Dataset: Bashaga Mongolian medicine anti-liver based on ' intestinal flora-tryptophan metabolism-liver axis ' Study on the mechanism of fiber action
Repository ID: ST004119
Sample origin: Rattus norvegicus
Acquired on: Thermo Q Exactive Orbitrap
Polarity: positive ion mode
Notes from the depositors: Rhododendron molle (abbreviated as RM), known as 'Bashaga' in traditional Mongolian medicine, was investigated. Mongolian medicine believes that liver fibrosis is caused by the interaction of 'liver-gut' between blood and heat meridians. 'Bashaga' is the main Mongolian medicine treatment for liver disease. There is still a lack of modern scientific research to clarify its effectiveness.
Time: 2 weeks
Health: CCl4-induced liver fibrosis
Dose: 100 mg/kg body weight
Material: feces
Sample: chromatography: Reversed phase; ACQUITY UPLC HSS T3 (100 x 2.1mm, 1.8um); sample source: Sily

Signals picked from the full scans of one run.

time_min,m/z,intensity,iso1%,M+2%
6.62,451.3203,1.5e6,32,-
6.62,499.3393,6.0e5,-,-
6.62,289.1796,2.7e5,-,-
6.66,584.4304,1.2e6,40,-
6.66,144.0655,1.0e6,-,-
6.66,411.2890,6.1e5,29,-
6.66,268.2996,2.9e5,-,-
6.66,281.2950,2.3e5,-,-
6.66,323.2577,2.2e5,-,-
6.66,225.1850,2.2e5,-,-
6.66,126.0551,1.8e5,-,-
6.69,448.3244,1.5e6,40,-
6.69,295.1904,1.0e6,-,-
6.69,630.4053,8.4e5,35,-
6.69,445.3044,5.1e5,27,-
6.69,417.3362,4.6e5,-,-
6.69,200.2278,4.2e5,-,-
6.69,315.2316,4.0e5,-,-
6.69,242.2840,2.6e5,-,-
6.69,700.4107,2.4e5,-,-
6.69,112.5195,2.0e5,-,-
6.69,515.2757,1.6e5,-,-
6.69,424.3647,1.6e5,-,-
6.73,297.2422,2.1e6,20,-
6.73,400.3291,1.9e5,-,-
6.77,314.3050,1.7e6,20,-
6.77,445.2780,4.4e5,-,-
6.77,612.3216,2.8e5,-,-
6.77,345.2429,2.0e5,-,-
6.80,455.3517,1.3e6,45,-
6.80,462.2585,1.1e6,27,-
6.80,300.2895,1.1e6,-,-
6.80,542.3165,1.0e6,25,-
6.80,299.2578,9.4e5,-,-
6.80,405.3112,8.3e5,25,-
6.80,422.2657,8.2e5,34,-
6.80,427.3463,7.8e5,-,-
6.80,358.3313,6.9e5,-,-
6.80,231.1743,6.8e5,-,-
6.80,399.2891,5.8e5,-,-
